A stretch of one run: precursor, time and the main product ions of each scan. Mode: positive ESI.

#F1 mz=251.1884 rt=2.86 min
strong (>30%): 128.954
medium (5-30%): 117.092 188.232
weak (<5%): 90.072 96.868 97.081 107.879 133.929 160.976 246.795

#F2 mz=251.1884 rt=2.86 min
strong (>30%): 117.134 128.927 175.120 233.261
medium (5-30%): 169.194 177.165 178.101 193.216 195.115 234.169

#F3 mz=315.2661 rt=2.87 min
strong (>30%): 254.213 315.265
weak (<5%): 168.797 182.781 292.108

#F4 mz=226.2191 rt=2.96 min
strong (>30%): 136.167 155.198 167.206 193.204 208.184 209.175
medium (5-30%): 150.174 166.037 192.175 194.217

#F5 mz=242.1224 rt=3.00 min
strong (>30%): 224.250
medium (5-30%): 83.031 101.065 142.180 183.111 195.175 207.163
weak (<5%): 196.185

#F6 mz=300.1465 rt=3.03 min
strong (>30%): 254.289 268.336 283.259
medium (5-30%): 178.127 184.183 188.004 198.134 265.116 267.277 271.209

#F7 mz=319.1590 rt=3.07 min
strong (>30%): 151.165 261.039 301.275
medium (5-30%): 187.174 233.208 245.282 258.170 260.180 273.809 300.109

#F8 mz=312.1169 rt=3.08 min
strong (>30%): 277.145 293.320 294.355 295.292
medium (5-30%): 148.094 179.112 201.091 256.145 268.328 270.318

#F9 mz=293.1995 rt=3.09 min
strong (>30%): 101.106 275.283
medium (5-30%): 161.154 184.187 237.184
weak (<5%): 205.135 217.122 222.250 232.218 247.279

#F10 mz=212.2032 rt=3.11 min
strong (>30%): 136.122 194.219
medium (5-30%): 94.079 127.142 138.156 152.157 153.142 179.152 180.086 195.180

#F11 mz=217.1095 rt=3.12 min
strong (>30%): 87.121 142.131 155.021 173.157 185.132 199.123
medium (5-30%): 85.056 105.092 125.081 129.149

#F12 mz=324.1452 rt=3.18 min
strong (>30%): 266.073 306.192 307.155
medium (5-30%): 162.115 181.192 248.244 265.284 267.139 279.244 280.688

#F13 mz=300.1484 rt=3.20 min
strong (>30%): 282.322 283.187
medium (5-30%): 161.063 194.842 226.273 240.259 253.153 254.284 266.220
weak (<5%): 198.222

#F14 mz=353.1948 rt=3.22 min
strong (>30%): 279.189 297.356 335.147
medium (5-30%): 177.093 185.172 239.241 275.138 309.187 317.286 321.399

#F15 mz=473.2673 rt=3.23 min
strong (>30%): 391.085 411.373 414.900 437.359 456.466
medium (5-30%): 214.234 283.345 398.419 413.074 455.490

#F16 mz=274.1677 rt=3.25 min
strong (>30%): 172.140 256.793
medium (5-30%): 59.938 115.963 139.093 145.098 185.095 198.077 215.944 252.313

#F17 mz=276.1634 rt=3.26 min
strong (>30%): 218.196
medium (5-30%): 115.976 173.099 198.914 206.099 231.044 234.194 257.229 258.282 259.211

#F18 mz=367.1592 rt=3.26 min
strong (>30%): 261.125 309.158 349.215
medium (5-30%): 100.000 123.050 221.101 295.263 307.242 321.140 324.225

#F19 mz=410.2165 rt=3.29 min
strong (>30%): 102.123 115.063 204.200 325.006 328.086 347.991 364.429 378.294 392.376 393.311

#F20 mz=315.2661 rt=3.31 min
strong (>30%): 254.193
medium (5-30%): 212.259 297.274
weak (<5%): 187.070 269.290

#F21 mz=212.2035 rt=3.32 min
strong (>30%): 136.133 152.186 178.109 179.029 180.217 194.203
medium (5-30%): 99.134 140.164 153.158

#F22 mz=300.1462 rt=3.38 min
strong (>30%): 300.146
medium (5-30%): 116.053
weak (<5%): 117.057 118.049 124.074 254.214 268.266 269.270 271.934 282.244

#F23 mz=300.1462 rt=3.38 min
strong (>30%): 238.221 254.284 258.309 268.254 282.111 283.250
medium (5-30%): 109.094 116.102 215.185 256.847

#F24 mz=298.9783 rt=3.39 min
strong (>30%): 116.053 298.979
weak (<5%): 268.264

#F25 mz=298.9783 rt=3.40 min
strong (>30%): 116.099 197.140 199.119 207.127 239.125 263.239 268.239 280.219 281.205 282.256

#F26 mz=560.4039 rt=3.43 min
strong (>30%): 133.087 177.113
medium (5-30%): 99.991 117.091 173.156 217.179 262.902 324.012 451.487 455.825

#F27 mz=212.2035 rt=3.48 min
strong (>30%): 87.104 112.154 151.155 177.834
medium (5-30%): 99.080 125.167 150.034 194.121

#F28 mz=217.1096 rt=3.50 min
strong (>30%): 155.169 173.165 199.115
medium (5-30%): 110.975 129.040 143.032 158.193
weak (<5%): 184.914

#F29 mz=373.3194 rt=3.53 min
strong (>30%): 229.004 291.324 315.338 337.331 341.358 345.377 355.339 356.369
medium (5-30%): 189.184 309.255

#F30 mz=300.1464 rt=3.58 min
strong (>30%): 282.268 283.303
medium (5-30%): 152.962 239.134 240.198 254.275 258.921 268.300 269.213 276.699

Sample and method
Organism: Homo sapiens
Mass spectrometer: LTQ Orbitrap Velos
Time: 48 h
Material: cells
Treatment: viral protein NSP9 plasmid
Strain: HEK293T
Dataset: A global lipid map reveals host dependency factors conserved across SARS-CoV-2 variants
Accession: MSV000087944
